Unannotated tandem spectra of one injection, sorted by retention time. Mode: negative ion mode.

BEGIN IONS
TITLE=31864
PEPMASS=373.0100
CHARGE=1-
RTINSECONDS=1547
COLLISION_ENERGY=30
360.7603 23
143.9916 35
141.0171 65
127.0016 69
61.9883 100
59.0139 65
59.0099 25
53.9704 22
END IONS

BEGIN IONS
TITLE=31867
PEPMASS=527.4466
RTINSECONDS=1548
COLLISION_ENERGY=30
527.4443 100
430.4522 19
366.0419 19
190.0739 18
121.0294 28
116.9728 56
END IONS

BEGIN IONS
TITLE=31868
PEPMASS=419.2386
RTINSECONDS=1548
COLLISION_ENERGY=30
255.2345 100
141.0170 63
61.9887 40
59.0139 61
END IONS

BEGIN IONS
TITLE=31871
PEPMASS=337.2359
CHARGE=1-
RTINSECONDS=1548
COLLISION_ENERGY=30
315.1176 12
309.3077 9
255.2327 100
231.0721 11
59.0284 10
END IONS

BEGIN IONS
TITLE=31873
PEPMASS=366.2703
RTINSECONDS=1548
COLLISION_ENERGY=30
307.9713 11
284.2692 54
254.7396 13
203.0333 47
126.0535 11
121.0294 100
119.9469 66
68.0680 15
59.0137 16
END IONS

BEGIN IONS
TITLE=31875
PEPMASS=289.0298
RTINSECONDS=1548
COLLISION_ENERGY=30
229.9817 5
228.9751 16
204.9746 5
65.9100 4
61.9883 4
60.0173 11
59.9139 3
59.0138 100
END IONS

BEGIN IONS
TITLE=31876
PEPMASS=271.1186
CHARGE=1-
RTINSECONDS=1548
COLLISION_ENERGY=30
224.5129 96
143.6781 84
125.1003 87
76.8083 100
62.9414 90
60.2606 94
END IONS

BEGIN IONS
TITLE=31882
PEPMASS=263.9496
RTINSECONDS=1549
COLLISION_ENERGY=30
69.5974 100
63.4413 93
58.6570 92
END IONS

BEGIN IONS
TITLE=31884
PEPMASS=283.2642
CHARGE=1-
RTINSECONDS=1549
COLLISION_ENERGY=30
283.3462 1
283.2643 100
END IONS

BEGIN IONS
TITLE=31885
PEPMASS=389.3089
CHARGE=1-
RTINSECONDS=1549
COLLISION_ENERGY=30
329.8531 1
143.9913 6
61.9884 4
59.0138 100
END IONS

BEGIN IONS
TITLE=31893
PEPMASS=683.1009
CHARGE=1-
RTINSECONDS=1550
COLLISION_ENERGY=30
665.4761 10
622.5807 15
279.2301 8
267.2328 13
173.0254 39
158.9751 11
152.9967 12
146.9659 100
143.9920 23
141.0166 16
131.8878 9
121.9444 12
121.0297 11
119.9472 26
116.9727 12
100.9335 22
END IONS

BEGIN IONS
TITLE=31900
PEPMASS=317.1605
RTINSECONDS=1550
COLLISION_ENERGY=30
273.0930 33
235.9740 73
146.9666 40
63.9396 34
59.0139 100
50.0804 30
END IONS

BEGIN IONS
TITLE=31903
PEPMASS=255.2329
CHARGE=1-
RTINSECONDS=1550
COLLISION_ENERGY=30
255.3034 1
255.2329 100
255.2046 3
255.1619 1
END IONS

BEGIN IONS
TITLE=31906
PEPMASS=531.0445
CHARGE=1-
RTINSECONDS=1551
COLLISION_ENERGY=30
231.9865 18
203.0328 100
141.0171 49
121.0299 36
END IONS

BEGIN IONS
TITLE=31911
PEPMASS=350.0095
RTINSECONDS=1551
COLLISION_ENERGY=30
212.2448 19
121.0299 100
63.9343 19
59.0139 47
END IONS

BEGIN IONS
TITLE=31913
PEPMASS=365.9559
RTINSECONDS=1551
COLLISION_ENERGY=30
338.0514 5
284.2667 24
283.3012 9
283.2646 100
143.9930 5
131.0968 5
119.9467 32
59.0139 13
END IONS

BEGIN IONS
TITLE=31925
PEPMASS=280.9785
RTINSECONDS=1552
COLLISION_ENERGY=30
116.9723 100
END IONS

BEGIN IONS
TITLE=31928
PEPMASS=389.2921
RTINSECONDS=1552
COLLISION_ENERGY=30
143.9912 9
100.9339 1
61.9884 3
59.0138 100
END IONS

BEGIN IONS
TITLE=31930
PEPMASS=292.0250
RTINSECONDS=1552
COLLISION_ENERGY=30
248.2036 75
193.1605 42
61.9884 100
59.9234 23
59.0138 70
END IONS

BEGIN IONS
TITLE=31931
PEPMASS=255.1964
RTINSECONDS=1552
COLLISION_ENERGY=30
51.0480 100
END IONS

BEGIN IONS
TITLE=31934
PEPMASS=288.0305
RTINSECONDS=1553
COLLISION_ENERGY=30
228.9805 4
228.0049 1
227.9733 16
203.9730 12
185.9622 5
61.9883 2
59.0138 100
END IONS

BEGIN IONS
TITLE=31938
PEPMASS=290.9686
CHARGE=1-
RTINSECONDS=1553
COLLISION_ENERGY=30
173.9314 6
141.0174 7
127.0012 14
61.9883 100
59.0140 17
55.9109 5
END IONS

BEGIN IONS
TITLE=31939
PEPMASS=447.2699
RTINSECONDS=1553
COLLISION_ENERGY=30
418.2511 20
405.2801 22
365.2697 62
283.2635 100
141.0168 62
119.9468 60
81.0991 20
59.0140 23
END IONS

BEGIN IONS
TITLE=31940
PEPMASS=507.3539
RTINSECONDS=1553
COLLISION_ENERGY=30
178.9884 23
146.9671 20
142.2379 20
116.8068 22
101.4160 20
59.0137 100
END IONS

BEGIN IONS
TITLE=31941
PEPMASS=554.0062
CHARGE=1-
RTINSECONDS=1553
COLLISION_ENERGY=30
341.8135 14
143.9914 100
122.4783 12
81.4365 13
61.3246 14
59.2807 13
END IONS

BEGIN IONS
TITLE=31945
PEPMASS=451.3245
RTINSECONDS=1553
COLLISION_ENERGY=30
206.0087 12
146.9665 15
141.0172 10
121.0293 100
68.9421 7
61.9883 14
END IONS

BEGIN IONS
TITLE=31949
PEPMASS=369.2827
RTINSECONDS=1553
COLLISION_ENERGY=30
369.2835 100
287.9935 31
146.9665 35
141.0174 31
99.0091 28
88.8982 22
61.9883 47
59.0139 78
END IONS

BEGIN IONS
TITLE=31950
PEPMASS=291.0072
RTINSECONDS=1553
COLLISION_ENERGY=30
286.7435 6
246.0987 6
203.9817 5
193.0234 6
141.0170 11
127.0017 15
101.9369 6
100.0900 5
61.9882 100
59.0140 13
END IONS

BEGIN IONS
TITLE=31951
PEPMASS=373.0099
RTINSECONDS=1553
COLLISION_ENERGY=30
269.3269 25
143.9919 31
141.0175 48
140.8989 23
127.0013 75
78.9334 26
61.9883 100
59.0138 27
END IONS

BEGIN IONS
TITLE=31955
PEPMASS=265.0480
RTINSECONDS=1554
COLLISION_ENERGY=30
182.1992 10
121.0293 100
END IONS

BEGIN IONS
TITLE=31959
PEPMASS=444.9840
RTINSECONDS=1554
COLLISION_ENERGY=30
369.4401 22
364.5652 20
151.9501 16
116.9726 100
63.6358 17
END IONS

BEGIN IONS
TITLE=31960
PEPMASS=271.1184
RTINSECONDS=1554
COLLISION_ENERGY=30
271.1200 100
162.0066 53
83.9036 50
END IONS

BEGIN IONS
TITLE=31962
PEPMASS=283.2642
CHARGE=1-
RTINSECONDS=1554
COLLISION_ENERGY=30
283.3470 1
283.2642 100
END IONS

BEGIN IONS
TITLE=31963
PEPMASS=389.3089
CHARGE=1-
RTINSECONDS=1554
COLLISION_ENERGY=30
143.9913 9
61.9884 3
59.0138 100
END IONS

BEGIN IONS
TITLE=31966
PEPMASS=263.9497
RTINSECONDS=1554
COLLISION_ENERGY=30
219.1369 95
182.5921 95
177.0306 100
99.5396 98
60.4335 90
END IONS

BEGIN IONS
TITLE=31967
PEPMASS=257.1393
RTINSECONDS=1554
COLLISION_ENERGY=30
192.9638 96
161.8783 100
END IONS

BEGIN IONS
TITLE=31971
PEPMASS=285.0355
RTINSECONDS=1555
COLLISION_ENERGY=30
239.1940 4
203.0321 30
141.0171 5
121.0293 100
59.0139 19
END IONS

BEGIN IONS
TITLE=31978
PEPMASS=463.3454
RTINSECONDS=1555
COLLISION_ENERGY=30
438.2950 14
283.2634 100
209.2680 14
95.1317 13
59.0139 38
55.9597 12
END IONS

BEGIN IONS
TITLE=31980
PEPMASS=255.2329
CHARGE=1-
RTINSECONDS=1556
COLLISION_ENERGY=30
255.3037 1
255.2868 1
255.2329 100
255.2038 3
255.1617 1
END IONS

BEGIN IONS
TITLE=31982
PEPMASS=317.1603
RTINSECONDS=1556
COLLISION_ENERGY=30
235.9739 62
227.2242 23
187.1480 22
146.9659 42
68.0545 26
59.0139 100
END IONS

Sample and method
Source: Caenorhabditis elegans
MS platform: Thermo Orbitrap ID-X Tribrid
Run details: genotype: osm-8(dr170) ptr-23(dr180) double mutant; material: whole worms (day 1 adults); time: day 1 adult; method: negative mode lipidomics, C18; medium: NGM plates with OP50, 51 mM NaCl; chromatography: Reversed phase; Thermo Accucore Vanquish C18+ UHPLC (100 x 2.1mm, 1.5um)
Data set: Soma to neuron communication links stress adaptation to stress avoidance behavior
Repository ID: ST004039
